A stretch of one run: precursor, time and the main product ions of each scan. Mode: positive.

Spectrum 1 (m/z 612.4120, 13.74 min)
|mz|rel_int|
|:-:|:-:|
|113.062|56.7|
|173.124|41.7|
|232.128|33.3|
|271.196|83.3|
|293.196|36.7|
|335.268|46.7|
|343.333|53.4|
|384.317|46.7|
|433.291|43.3|
|454.272|43.3|
|500.268|45.0|
|505.348|100.0|
|519.270|48.3|
|555.283|36.7|

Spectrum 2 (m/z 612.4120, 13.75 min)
|mz|rel_int|
|:-:|:-:|
|83.066|40.7|
|120.096|45.3|
|187.151|27.9|
|221.229|23.2|
|228.178|62.8|
|235.134|38.4|
|282.058|23.2|
|331.135|29.1|
|356.078|23.2|
|411.444|37.2|
|437.309|100.0|
|467.311|98.8|
|504.818|31.4|
|527.416|38.4|

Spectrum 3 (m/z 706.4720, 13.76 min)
|mz|rel_int|
|:-:|:-:|
|221.134|25.0|
|263.162|22.9|
|327.170|34.4|
|348.193|25.0|
|489.332|20.8|
|522.420|20.8|
|566.517|29.2|
|589.388|68.7|
|606.492|26.0|
|607.404|100.0|
|648.423|28.1|
|663.469|50.0|
|670.344|20.8|
|678.608|27.1|

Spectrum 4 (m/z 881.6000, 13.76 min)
|mz|rel_int|
|:-:|:-:|
|215.150|3.7|
|234.176|2.9|
|291.204|5.5|
|627.468|3.5|
|636.505|4.0|
|642.479|2.7|
|835.653|3.2|
|865.547|2.9|
|881.603|100.0|

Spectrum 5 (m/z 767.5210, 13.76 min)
|mz|rel_int|
|:-:|:-:|
|139.121|2.3|
|157.123|2.5|
|277.218|2.6|
|426.388|2.6|
|506.336|2.4|
|563.380|4.8|
|568.336|2.5|
|599.371|2.3|
|634.419|3.9|
|643.002|4.3|
|654.014|2.4|
|708.419|2.5|
|749.640|2.8|
|767.527|100.0|

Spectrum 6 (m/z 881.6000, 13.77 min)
|mz|rel_int|
|:-:|:-:|
|507.457|43.2|
|525.337|37.3|
|585.877|100.0|

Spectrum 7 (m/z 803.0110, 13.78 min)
|mz|rel_int|
|:-:|:-:|
|98.097|4.2|
|99.077|3.4|
|105.068|3.4|
|117.098|4.6|
|123.124|6.3|
|249.181|4.0|
|279.112|4.6|
|280.189|4.0|
|603.443|3.8|
|615.494|8.4|
|656.348|10.9|
|679.930|3.6|
|685.571|3.6|
|803.013|100.0|

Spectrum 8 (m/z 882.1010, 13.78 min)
|mz|rel_int|
|:-:|:-:|
|123.083|5.3|
|205.155|5.3|
|235.177|7.1|
|337.256|5.6|
|731.160|8.3|
|771.464|7.1|
|786.547|5.9|
|818.615|6.2|
|839.061|5.3|
|882.092|100.0|

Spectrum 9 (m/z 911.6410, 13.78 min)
|mz|rel_int|
|:-:|:-:|
|318.181|81.5|
|475.453|92.6|
|616.383|66.7|
|778.445|74.1|
|814.552|66.7|
|823.599|77.8|
|893.642|100.0|

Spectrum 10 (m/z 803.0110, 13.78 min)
|mz|rel_int|
|:-:|:-:|
|163.116|8.5|
|195.146|8.0|
|329.311|5.7|
|511.370|6.4|
|518.243|5.4|
|551.422|5.7|
|559.430|5.4|
|592.534|5.2|
|620.908|7.7|
|622.486|4.9|
|623.466|7.7|
|723.567|7.0|
|725.617|5.4|
|803.021|100.0|

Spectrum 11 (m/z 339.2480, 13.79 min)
|mz|rel_int|
|:-:|:-:|
|83.086|34.6|
|95.094|46.1|
|107.089|53.9|
|114.095|46.1|
|129.116|88.4|
|135.098|63.5|
|147.105|38.5|
|229.126|44.2|
|243.117|69.2|
|262.137|50.0|
|270.144|46.1|
|283.118|46.1|
|296.139|38.5|
|324.183|100.0|

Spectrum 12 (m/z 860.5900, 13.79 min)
|mz|rel_int|
|:-:|:-:|
|117.085|6.1|
|186.122|5.6|
|327.253|17.5|
|591.516|4.8|
|606.449|5.0|
|616.628|5.3|
|699.257|5.8|
|738.561|6.6|
|762.559|5.6|
|779.932|5.3|
|787.060|7.1|
|795.544|5.6|
|806.944|4.8|
|860.587|100.0|

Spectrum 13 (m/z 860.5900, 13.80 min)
|mz|rel_int|
|:-:|:-:|
|572.475|5.0|
|588.369|5.8|
|616.427|4.8|
|617.468|5.3|
|694.992|6.1|
|712.324|4.8|
|725.965|5.8|
|737.921|4.8|
|796.416|4.8|
|816.338|5.6|
|843.794|6.6|
|860.582|100.0|

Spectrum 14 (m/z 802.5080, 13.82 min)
|mz|rel_int|
|:-:|:-:|
|57.032|4.4|
|80.956|6.8|
|166.123|6.3|
|237.109|4.9|
|271.201|8.3|
|330.232|4.9|
|358.064|6.1|
|390.310|8.3|
|399.824|5.6|
|545.512|6.1|
|558.420|4.9|
|765.046|8.3|
|802.508|100.0|

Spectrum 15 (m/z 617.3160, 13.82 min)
|mz|rel_int|
|:-:|:-:|
|120.029|4.8|
|140.079|3.5|
|264.277|6.9|
|350.702|4.6|
|365.245|4.5|
|381.320|8.7|
|423.308|3.9|
|489.009|3.3|
|538.464|3.7|
|595.067|4.6|
|599.488|3.3|
|613.868|3.9|
|617.325|100.0|

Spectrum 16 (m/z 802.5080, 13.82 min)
|mz|rel_int|
|:-:|:-:|
|233.167|6.1|
|306.868|8.5|
|397.245|5.9|
|416.270|4.9|
|491.311|4.7|
|529.401|5.9|
|549.166|15.5|
|624.024|5.6|
|636.386|5.4|
|681.019|4.9|
|705.540|5.4|
|721.400|4.7|
|731.526|4.9|
|802.502|100.0|

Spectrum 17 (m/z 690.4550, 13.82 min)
|mz|rel_int|
|:-:|:-:|
|148.872|42.9|
|149.016|61.2|
|199.187|42.9|
|208.177|49.0|
|364.297|61.2|
|422.230|40.8|
|443.251|57.2|
|545.373|85.7|
|549.488|100.0|
|613.429|81.6|
|621.470|47.0|
|662.421|42.9|
|668.532|49.0|
|672.957|61.2|

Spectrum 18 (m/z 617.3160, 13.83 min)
|mz|rel_int|
|:-:|:-:|
|178.118|27.0|
|197.127|62.9|
|220.949|21.3|
|263.203|21.3|
|280.334|22.5|
|291.224|27.0|
|310.249|100.0|
|555.481|20.2|
|581.530|20.2|

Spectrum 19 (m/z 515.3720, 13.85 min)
|mz|rel_int|
|:-:|:-:|
|107.050|53.8|
|111.116|51.3|
|119.091|74.4|
|313.290|82.1|
|400.257|89.8|
|455.155|46.2|
|469.339|100.0|

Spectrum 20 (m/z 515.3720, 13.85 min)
|mz|rel_int|
|:-:|:-:|
|137.060|48.8|
|185.118|62.7|
|244.110|46.5|
|260.181|58.1|
|279.134|46.5|
|361.237|46.5|
|451.427|48.8|
|453.193|55.8|
|469.350|95.3|
|474.391|53.5|
|476.239|48.8|
|476.257|100.0|
|498.359|65.1|
|498.433|48.8|

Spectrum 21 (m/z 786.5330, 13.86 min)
|mz|rel_int|
|:-:|:-:|
|157.105|0.9|
|198.115|0.9|
|215.147|1.2|
|293.243|0.9|
|329.065|0.9|
|470.353|1.1|
|552.648|1.0|
|634.243|1.1|
|638.624|1.0|
|645.512|0.9|
|688.362|0.9|
|700.949|1.2|
|705.006|0.9|
|786.535|100.0|

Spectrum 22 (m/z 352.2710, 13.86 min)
|mz|rel_int|
|:-:|:-:|
|99.080|15.7|
|107.081|12.9|
|135.116|15.7|
|140.979|14.3|
|184.113|15.7|
|215.162|17.9|
|253.096|15.7|
|290.735|12.9|
|310.265|12.9|
|312.330|100.0|

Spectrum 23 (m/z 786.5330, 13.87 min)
|mz|rel_int|
|:-:|:-:|
|100.117|3.2|
|117.089|1.2|
|140.150|1.2|
|215.167|1.2|
|252.176|1.3|
|386.171|1.2|
|499.305|5.4|
|542.833|1.6|
|594.961|1.1|
|663.452|1.2|
|664.994|1.2|
|695.683|1.4|
|720.327|1.8|
|786.539|100.0|

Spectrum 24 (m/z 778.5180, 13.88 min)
|mz|rel_int|
|:-:|:-:|
|100.113|3.0|
|101.068|1.8|
|236.149|3.2|
|282.254|4.9|
|359.234|2.4|
|376.113|2.1|
|380.207|2.5|
|504.241|2.3|
|516.840|1.9|
|570.523|3.1|
|650.498|3.3|
|665.312|1.9|
|679.461|2.6|
|778.524|100.0|

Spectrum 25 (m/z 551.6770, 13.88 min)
|mz|rel_int|
|:-:|:-:|
|71.087|34.1|
|115.079|34.1|
|134.087|32.7|
|214.151|51.8|
|216.171|62.7|
|299.246|32.7|
|313.179|100.0|
|379.211|45.0|
|392.389|35.4|
|409.310|31.4|
|423.160|57.2|
|442.390|92.7|
|468.955|32.7|
|491.493|40.9|

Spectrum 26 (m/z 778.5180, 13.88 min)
|mz|rel_int|
|:-:|:-:|
|100.112|2.3|
|291.231|3.2|
|327.021|2.8|
|372.205|3.2|
|464.812|3.2|
|479.283|3.3|
|537.480|5.9|
|561.256|3.8|
|623.382|3.2|
|679.485|6.9|
|680.436|2.8|
|743.486|2.6|
|761.716|3.1|
|778.528|100.0|

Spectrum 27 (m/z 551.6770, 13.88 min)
|mz|rel_int|
|:-:|:-:|
|83.086|14.3|
|127.075|22.5|
|151.985|15.0|
|281.297|22.5|
|283.276|30.0|
|285.189|29.3|
|289.285|16.5|
|313.180|100.0|
|328.198|13.5|
|349.997|13.5|
|361.058|15.0|
|496.286|21.0|
|511.325|15.0|
|528.174|16.5|

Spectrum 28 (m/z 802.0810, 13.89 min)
|mz|rel_int|
|:-:|:-:|
|59.048|42.5|
|122.972|70.2|
|166.125|42.5|
|175.130|53.2|
|233.172|100.0|
|262.196|44.7|
|338.285|42.5|
|426.779|55.3|
|431.256|44.7|
|489.317|53.2|
|563.397|74.5|
|665.509|44.7|
|678.447|59.6|
|757.552|70.2|

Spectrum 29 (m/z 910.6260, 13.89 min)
|mz|rel_int|
|:-:|:-:|
|244.177|18.8|
|266.142|12.2|
|310.705|4.0|
|337.236|4.4|
|339.352|4.2|
|419.197|4.0|
|534.853|7.1|
|560.340|4.0|
|710.173|5.3|
|852.916|4.2|
|853.447|5.5|
|870.979|5.1|
|875.616|5.1|
|910.618|100.0|

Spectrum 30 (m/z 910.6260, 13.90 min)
|mz|rel_int|
|:-:|:-:|
|233.147|6.0|
|441.303|4.8|
|472.339|5.5|
|497.337|5.0|
|551.376|7.9|
|551.506|6.7|
|603.732|4.8|
|604.796|9.8|
|631.405|6.0|
|765.035|6.0|
|825.639|10.3|
|838.545|6.2|
|850.926|5.5|
|910.627|100.0|

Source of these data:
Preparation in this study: Root exudates analyzed by UPLC coupled to Xevo G2-XS Q-TOF mass spectrometer in fast DDA mode.
Run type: pooled QC
Study: CoverCrop RootExudates LCMS/MS DDA
MassIVE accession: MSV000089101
